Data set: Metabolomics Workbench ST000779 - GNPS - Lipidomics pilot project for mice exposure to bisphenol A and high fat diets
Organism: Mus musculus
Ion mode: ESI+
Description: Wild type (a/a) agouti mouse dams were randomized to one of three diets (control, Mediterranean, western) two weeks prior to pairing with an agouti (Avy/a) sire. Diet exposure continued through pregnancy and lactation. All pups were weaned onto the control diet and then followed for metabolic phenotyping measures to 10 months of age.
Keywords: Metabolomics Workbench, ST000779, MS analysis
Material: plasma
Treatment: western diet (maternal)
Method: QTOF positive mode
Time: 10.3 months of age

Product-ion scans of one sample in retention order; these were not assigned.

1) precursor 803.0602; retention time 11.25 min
#mass  I
217.0181  431
238.9970  11
391.7892  17
392.9873  13
393.0344  777
409.7719  12
411.0461  450
429.0417  15
454.9956  25
455.0124  75
587.0488  23
605.0793  14
605.3239  27
609.0458  306
619.1647  47
619.1925  46
619.3557  24
619.4263  15
619.5117  20
619.5286  46
619.6003  999
803.0712  200

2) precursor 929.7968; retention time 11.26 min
#mass  I
601.5199  13
617.5851  36
619.6021  48
630.5530  9
631.5553  9
643.6022  10
899.8428  15
913.8221  124
915.8261  22
916.8321  757
929.7931  999

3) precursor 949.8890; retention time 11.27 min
#mass  I
59.0636  57
619.6027  10
913.8185  19
916.8301  174
929.7935  692
946.8914  14
949.8880  999

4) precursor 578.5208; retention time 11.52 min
#mass  I
177.1155  8
195.0360  8
217.0192  12
239.0020  11
259.0654  9
266.2557  7
347.2478  12
355.0668  8
356.0710  10
493.9140  7
518.2609  7
518.8703  7
561.3864  7
578.5230  999

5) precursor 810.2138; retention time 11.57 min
#mass  I
184.0736  24
557.1627  23
616.1768  988
810.2057  999

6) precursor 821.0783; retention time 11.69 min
#mass  I
217.0179  100
238.9997  556
393.0363  773
394.0388  11
411.0477  19
433.0279  907
450.9785  14
570.9900  11
609.0468  999
626.9971  98
627.0548  581
736.1315  15
803.0735  596
821.0794  545

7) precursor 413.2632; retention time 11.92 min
#mass  I
146.8726  32
148.8886  67
189.0155  10
195.0351  80
217.0176  428
218.0211  299
219.0228  394
219.0654  13
219.1094  57
232.9826  147
250.9928  207
268.9487  24
269.0040  333
287.0146  52
293.0042  224
301.1418  59
311.0143  557
329.0232  72
330.9670  21
353.0590  137
371.0540  84
413.2657  999

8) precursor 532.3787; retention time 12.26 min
#mass  I
165.0914  34
177.1110  30
209.1176  26
233.1891  79
237.0842  16
238.0917  22
239.0002  35
277.2182  89
278.9911  26
295.1391  19
321.2450  18
338.0431  23
360.9944  39
386.9334  18
403.2335  116
448.9883  19
449.9992  68
471.9572  24
472.0640  19
497.2915  16
515.3578  378
532.3849  999

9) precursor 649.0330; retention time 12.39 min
#mass  I
238.9998  261
259.0662  14
455.0101  999
630.9926  19
649.0349  158

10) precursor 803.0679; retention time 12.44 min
#mass  I
217.0182  28
377.0643  22
393.0374  999
609.0477  403
803.0735  421

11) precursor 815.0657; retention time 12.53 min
#mass  I
342.9174  19
360.9281  12
427.0112  220
445.0218  372
518.9360  16
560.9827  12
603.0287  999
621.0390  998
797.0579  744
815.0691  561

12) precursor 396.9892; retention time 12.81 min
#mass  I
174.9220  12
203.0015  14
203.0556  15
217.0181  33
238.9996  121
250.9909  12
252.9886  20
254.9744  12
269.0027  20
272.9754  15
277.0266  34
295.0381  147
313.0475  27
313.9905  14
314.9869  746
332.9982  277
336.9743  24
337.0858  42
338.9594  32
354.9106  14
354.9787  34
396.9895  999

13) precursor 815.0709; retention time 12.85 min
#mass  I
324.9071  13
342.9178  19
427.0117  244
445.0221  347
518.9370  17
560.9822  13
603.0290  999
621.0396  976
797.0576  762
815.0685  546

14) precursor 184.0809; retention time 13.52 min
#mass  I
59.0636  87
82.9991  357
84.0822  106
101.0087  999
101.1087  62
101.9485  109
111.0041  442
119.0198  259
124.0250  264
142.0347  236
142.0594  40
142.0982  61
142.9760  40
143.0180  55
143.0336  31
143.0555  363
161.0296  105
161.0655  837
167.1093  27
179.0397  52
179.0766  76
184.0808  227

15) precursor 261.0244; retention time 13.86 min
#mass  I
98.9764  999
99.9795  244
140.0009  380
141.0045  307
158.9962  440
159.0165  158
159.0334  246
160.0000  318
160.0356  424
176.9382  213
177.0067  390
177.0425  353
178.0109  326
178.0458  447
194.9480  146
200.9710  257
201.0270  138
201.0615  415
218.9837  289
219.0553  279
236.9590  150
236.9943  730
